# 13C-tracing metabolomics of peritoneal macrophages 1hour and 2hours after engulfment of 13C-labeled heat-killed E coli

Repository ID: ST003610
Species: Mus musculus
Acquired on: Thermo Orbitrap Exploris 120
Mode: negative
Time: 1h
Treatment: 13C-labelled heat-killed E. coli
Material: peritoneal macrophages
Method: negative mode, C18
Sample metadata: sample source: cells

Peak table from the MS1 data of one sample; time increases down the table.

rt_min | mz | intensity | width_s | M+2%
0.62 | 380.953 | 3.2e5 | 2 | -
0.62 | 282.057 | 2.6e5 | 1 | -
0.62 | 662.963 | 2.4e5 | 3 | -
0.62 | 402.938 | 2.3e5 | 2 | -
0.62 | 282.937 | 2.2e5 | 2 | -
0.62 | 432.928 | 2.0e5 | 2 | -
0.62 | 366.937 | 2.0e5 | 3 | -
0.62 | 350.924 | 1.8e5 | 3 | -
0.62 | 586.905 | 1.7e5 | 2 | -
0.62 | 572.928 | 1.7e5 | 2 | -
0.62 | 500.954 | 1.7e5 | 3 | -
0.62 | 506.899 | 1.5e5 | 2 | -
0.62 | 250.031 | 1.4e5 | 3 | -
0.62 | 438.912 | 1.4e5 | 1 | -
0.62 | 516.928 | 1.2e5 | 2 | -
0.62 | 177.971 | 8.8e5 | 1 | -
0.62 | 179.056 | 7.1e5 | 2 | -
0.62 | 460.959 | 6.2e5 | 2 | -
0.62 | 594.976 | 6.2e5 | 3 | -
0.62 | 446.982 | 6.1e5 | 2 | -
0.62 | 378.956 | 6.0e5 | 3 | -
0.62 | 306.001 | 6.0e5 | 1 | -
0.62 | 446.943 | 5.3e5 | 3 | -
0.62 | 223.997 | 5.0e5 | 1 | -
0.62 | 291.985 | 4.6e5 | 1 | -
0.62 | 364.940 | 4.5e5 | 3 | -
0.62 | 388.004 | 4.4e5 | 1 | -
0.62 | 188.021 | 4.3e5 | 1 | -
0.62 | 624.965 | 4.2e5 | 2 | -
0.62 | 676.979 | 3.9e5 | 3 | -
0.62 | 580.960 | 3.7e5 | 3 | -
0.62 | 373.988 | 3.7e5 | 1 | -
0.62 | 284.019 | 3.2e5 | 1 | -
0.62 | 209.982 | 3.1e5 | 1 | -
0.62 | 462.956 | 3.0e5 | 2 | -
0.62 | 296.953 | 3.0e5 | 2 | -
0.62 | 298.932 | 2.9e5 | 3 | -
0.62 | 255.110 | 2.8e5 | 1 | -
0.62 | 380.935 | 2.6e5 | 2 | -
0.62 | 514.931 | 2.4e5 | 3 | -
0.62 | 448.940 | 2.4e5 | 3 | -
0.62 | 284.916 | 2.3e5 | 3 | -
0.62 | 596.972 | 2.2e5 | 2 | -
0.62 | 612.946 | 2.2e5 | 2 | -
0.62 | 530.943 | 2.0e5 | 2 | -
0.62 | 151.061 | 1.9e5 | 1 | -
0.62 | 366.919 | 1.7e5 | 2 | -
0.62 | 448.922 | 1.4e5 | 2 | -
0.62 | 349.969 | 1.4e5 | 2 | -
0.62 | 799.000 | 1.4e5 | 2 | -
0.63 | 634.994 | 8.6e5 | 2 | -
0.63 | 649.010 | 8.1e5 | 2 | -
0.63 | 701.023 | 7.9e5 | 2 | -
0.63 | 605.004 | 7.6e5 | 3 | -
0.63 | 715.039 | 6.8e5 | 2 | -
0.63 | 130.062 | 6.6e5 | 1 | -
0.63 | 198.050 | 5.3e5 | 1 | -
0.63 | 542.962 | 5.2e5 | 3 | -
0.63 | 528.946 | 4.8e5 | 3 | -
0.63 | 610.949 | 4.3e5 | 2 | -
0.63 | 687.007 | 4.1e5 | 3 | -
0.63 | 222.050 | 3.4e5 | 2 | -
0.63 | 568.965 | 2.7e5 | 2 | -
0.63 | 376.071 | 2.5e5 | 1 | -
0.63 | 544.959 | 2.4e5 | 2 | -
0.63 | 596.934 | 2.3e5 | 2 | -
0.63 | 528.967 | 2.3e5 | 3 | -
0.63 | 706.968 | 2.3e5 | 2 | -
0.63 | 200.955 | 2.3e5 | 4 | -
0.63 | 692.953 | 2.3e5 | 3 | -
0.63 | 596.955 | 2.1e5 | 2 | -
0.63 | 783.026 | 2.0e5 | 2 | -
0.63 | 462.938 | 1.8e5 | 2 | -
0.63 | 119.035 | 1.8e5 | 5 | -
0.63 | 678.937 | 1.7e5 | 2 | -
0.63 | 391.107 | 1.7e5 | 4 | -
0.63 | 797.041 | 1.6e5 | 2 | -
0.63 | 212.021 | 1.6e5 | 2 | -
0.63 | 769.010 | 1.5e5 | 5 | -
0.63 | 341.109 | 1.4e5 | 2 | -
0.63 | 554.949 | 1.2e5 | 2 | -
0.63 | 470.007 | 1.2e5 | 1 | -
0.63 | 476.933 | 1.2e5 | 2 | -
0.63 | 772.998 | 1.0e5 | 2 | -
0.63 | 385.991 | 9.0e4 | 1 | -
0.63 | 306.981 | 9.7e5 | 6 | -
0.63 | 227.101 | 5.6e5 | 7 | -
0.63 | 236.065 | 4.8e5 | 2 | -
0.63 | 360.065 | 4.1e5 | 1 | -
0.63 | 716.997 | 4.0e5 | 2 | -
0.63 | 442.068 | 3.3e5 | 1 | -
0.63 | 172.015 | 3.2e5 | 1 | -
0.63 | 731.013 | 2.8e5 | 2 | -
0.63 | 702.981 | 2.7e5 | 3 | -
0.63 | 500.977 | 2.6e5 | 2 | -
0.63 | 690.994 | 2.4e5 | 3 | -
0.63 | 664.983 | 1.6e5 | 5 | -
0.63 | 544.920 | 1.5e5 | 2 | -
0.63 | 459.095 | 1.4e5 | 6 | -
0.63 | 418.112 | 1.4e5 | 2 | -
